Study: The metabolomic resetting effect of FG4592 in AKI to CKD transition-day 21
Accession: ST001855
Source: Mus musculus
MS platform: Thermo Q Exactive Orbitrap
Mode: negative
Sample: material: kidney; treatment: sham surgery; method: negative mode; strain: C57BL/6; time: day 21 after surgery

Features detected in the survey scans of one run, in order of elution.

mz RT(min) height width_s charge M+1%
131.034 0.90 2.1e5 10 - -
136.890 0.90 4.4e5 2 - -
142.050 0.92 3.2e5 4 - -
117.927 0.92 2.9e5 14 - -
235.954 0.92 5.0e4 31 - -
122.023 0.93 4.6e5 16 - -
196.903 0.93 4.3e5 34 - -
209.934 0.93 3.7e4 31 - -
197.910 0.93 2.8e4 11 - -
137.023 0.95 3.3e5 8 - -
218.963 0.95 4.6e4 31 - -
138.030 0.95 4.0e4 29 - -
124.039 0.96 3.7e5 78 1 9
127.014 0.96 2.4e5 24 - -
126.030 0.96 1.9e5 13 - -
338.796 0.96 2.9e4 11 - -
142.050 1.01 2.9e5 12 - -
123.027 1.01 3.8e4 41 - -
121.028 1.06 3.6e5 5 - -
144.044 1.06 1.4e5 21 - -
194.915 1.06 7.8e4 34 - -
155.009 1.06 2.7e4 19 - -
143.914 1.08 1.3e5 8 - -
194.897 1.08 6.9e4 10 - -
194.898 1.09 6.5e4 6 - -
304.068 1.09 6.4e4 4 - -
286.057 1.09 4.2e4 4 - -
214.859 1.09 4.1e4 15 - -
302.052 1.09 3.4e4 4 - -
175.060 1.09 3.2e4 27 - -
217.854 1.09 8.1e4 10 - -
363.069 1.09 4.7e4 5 - -
419.989 1.09 3.5e4 4 - -
264.953 1.10 5.5e5 4 - -
216.854 1.10 3.5e5 22 - -
316.891 1.10 5.3e4 19 1 30
286.935 1.10 4.1e4 2 - -
372.809 1.10 3.4e4 14 - -
180.899 1.10 3.3e4 6 - -
218.852 1.10 2.6e4 7 - -
294.832 1.11 3.0e5 5 1 23
320.063 1.11 1.5e5 5 - -
388.994 1.11 1.0e5 4 - -
376.101 1.11 9.2e4 4 - -
369.000 1.11 8.8e4 4 - -
117.054 1.11 6.2e4 44 - -
233.030 1.11 5.0e4 4 - -
292.838 1.11 3.3e4 4 - -
196.976 1.13 5.5e5 4 - -
338.989 1.13 4.6e5 5 1 7
136.890 1.13 4.3e5 8 - -
289.069 1.13 2.6e5 5 1 10
135.894 1.13 1.6e5 8 - -
277.003 1.13 1.2e5 4 - -
304.961 1.13 9.5e4 4 - -
226.987 1.13 9.4e4 4 - -
241.002 1.13 8.8e4 3 - -
390.116 1.13 7.4e4 5 - -
235.046 1.13 7.3e4 5 - -
303.084 1.13 7.0e4 5 - -
271.058 1.13 7.0e4 4 - -
276.073 1.13 6.8e4 3 - -
244.047 1.13 5.8e4 3 - -
317.100 1.13 5.4e4 4 - -
271.955 1.13 5.1e4 3 - -
246.008 1.13 4.8e4 3 - -
433.122 1.13 4.5e4 4 - -
481.979 1.13 4.1e4 4 - -
362.085 1.13 3.9e4 4 - -
224.971 1.13 3.8e4 3 - -
404.132 1.13 3.6e4 4 - -
287.958 1.13 3.4e4 4 - -
318.048 1.13 3.4e4 6 - -
447.138 1.13 3.1e4 3 - -
283.991 1.13 2.7e4 3 - -
173.008 1.14 4.1e5 6 - -
238.987 1.14 3.0e5 4 - -
274.951 1.14 2.8e5 4 - -
272.935 1.14 2.0e5 4 - -
139.039 1.14 1.4e5 4 - -
631.058 1.14 1.3e5 4 1 24
187.024 1.14 1.0e5 4 - -
294.994 1.14 1.0e5 4 - -
85.028 1.14 9.3e4 6 - -
363.034 1.14 7.6e4 5 - -
189.004 1.14 5.9e4 8 - -
372.971 1.14 5.5e4 2 - -
189.040 1.14 4.5e4 14 - -
201.040 1.14 4.1e4 4 - -
384.082 1.14 3.7e4 4 - -
158.993 1.15 2.2e5 5 - -
161.008 1.15 1.6e5 4 - -
111.007 1.15 1.5e5 5 - -
244.953 1.15 1.3e5 4 - -
359.003 1.15 1.1e5 7 - -
290.946 1.15 1.1e5 4 - -
332.111 1.15 6.7e4 8 - -
115.919 1.17 1.9e5 11 - -
302.011 1.17 4.6e4 7 - -
232.939 1.20 4.5e5 6 - -
247.057 1.20 3.0e5 6 - -
308.063 1.20 2.9e5 5 - -
275.089 1.20 2.6e5 7 - -
521.985 1.20 2.0e5 6 - -
417.093 1.20 2.0e5 6 - -
272.001 1.20 1.8e5 7 - -
299.066 1.20 9.4e4 7 - -
236.023 1.20 7.9e4 7 - -
199.001 1.20 6.4e4 6 - -
264.966 1.20 4.6e4 5 - -
112.936 1.23 4.3e5 6 - -
121.028 1.23 3.6e5 44 - -
145.013 1.23 3.3e5 6 - -
103.002 1.23 2.5e5 4 - -
207.014 1.23 2.1e5 6 - -
116.982 1.23 1.8e5 5 - -
316.044 1.23 1.2e5 7 - -
152.985 1.23 1.2e5 6 - -
204.999 1.23 9.2e4 8 - -
188.056 1.25 3.6e5 6 - -
366.108 1.25 1.5e5 6 - -
274.094 1.25 1.2e5 7 - -
165.018 1.25 9.9e4 49 - -
204.051 1.25 8.5e4 10 - -
294.030 1.25 8.0e4 7 - -
174.040 1.25 7.9e4 13 - -
261.073 1.27 5.6e5 6 - -
224.023 1.27 5.4e5 6 - -
197.894 1.27 4.3e5 6 - -
319.115 1.27 3.2e5 4 - -
174.946 1.27 2.3e5 7 - -
200.056 1.27 1.8e5 11 - -
112.039 1.30 5.4e5 6 - -
190.017 1.30 5.2e5 6 - -
178.884 1.30 3.2e5 4 - -
138.027 1.30 3.4e4 33 - -
303.132 1.32 5.5e5 4 - -
114.018 1.32 5.3e5 6 - -
322.045 1.32 3.7e5 7 - -
395.064 1.35 5.8e5 7 - -
136.032 1.35 5.4e5 6 - -
251.052 1.35 4.6e5 4 - -
302.065 1.35 4.1e5 7 - -
260.089 1.35 3.7e5 6 - -
274.105 1.35 2.8e5 6 - -
99.007 1.35 2.3e5 10 - -
111.007 1.35 2.3e5 8 - -
159.029 1.35 1.8e5 7 - -
225.113 1.35 5.1e4 8 - -
271.105 1.37 5.4e5 7 - -
161.008 1.37 4.9e5 4 - -
217.083 1.37 4.8e5 5 - -
290.100 1.37 4.0e5 4 - -
103.002 1.37 3.6e5 4 - -
260.078 1.37 3.1e5 10 - -
261.029 1.37 2.1e5 8 - -
159.065 1.37 1.4e5 54 - -
172.061 1.39 5.7e5 5 - -
245.043 1.39 5.3e5 5 - -
102.018 1.39 1.6e5 29 - -
140.985 1.41 4.5e5 7 - -
625.188 1.41 4.0e5 6 - -
411.019 1.41 3.8e5 5 - -
223.046 1.41 1.4e5 7 - -
92.672 1.41 1.2e5 14 - -
176.056 1.44 4.4e5 5 - -
290.089 1.44 4.0e5 8 - -
144.029 1.44 3.0e5 7 - -
282.066 1.44 2.9e5 8 - -
126.018 1.44 2.5e5 4 - -
323.147 1.44 2.2e5 9 - -
180.066 1.44 1.9e5 7 - -
152.001 1.46 5.4e5 4 - -
137.023 1.46 3.8e5 60 - -
158.045 1.46 1.8e5 9 - -
359.919 1.48 5.4e5 4 - -
280.105 1.48 5.3e5 4 - -
268.105 1.48 3.0e5 7 - -
206.067 1.48 2.9e5 5 - -
164.956 1.48 2.7e5 8 - -
169.011 1.48 2.6e5 4 - -
224.999 1.48 1.9e5 7 - -
250.094 1.50 4.8e5 5 - -
309.024 1.50 4.5e5 5 - -
171.027 1.50 3.5e5 8 - -
85.028 1.50 1.7e5 8 - -
240.973 1.50 1.7e5 7 - -
245.055 1.50 1.2e5 5 - -
518.818 1.53 5.1e5 5 - -
434.856 1.53 5.0e5 5 - -
320.901 1.53 4.4e5 5 - -
502.844 1.53 4.2e5 5 - -
404.863 1.53 4.1e5 5 - -
146.081 1.53 4.0e5 5 - -
164.038 1.53 4.0e5 4 - -
252.914 1.53 3.9e5 7 - -
388.889 1.53 3.2e5 5 - -
304.928 1.53 3.2e5 5 - -
381.009 1.53 3.1e5 5 - -
448.997 1.53 2.9e5 5 - -
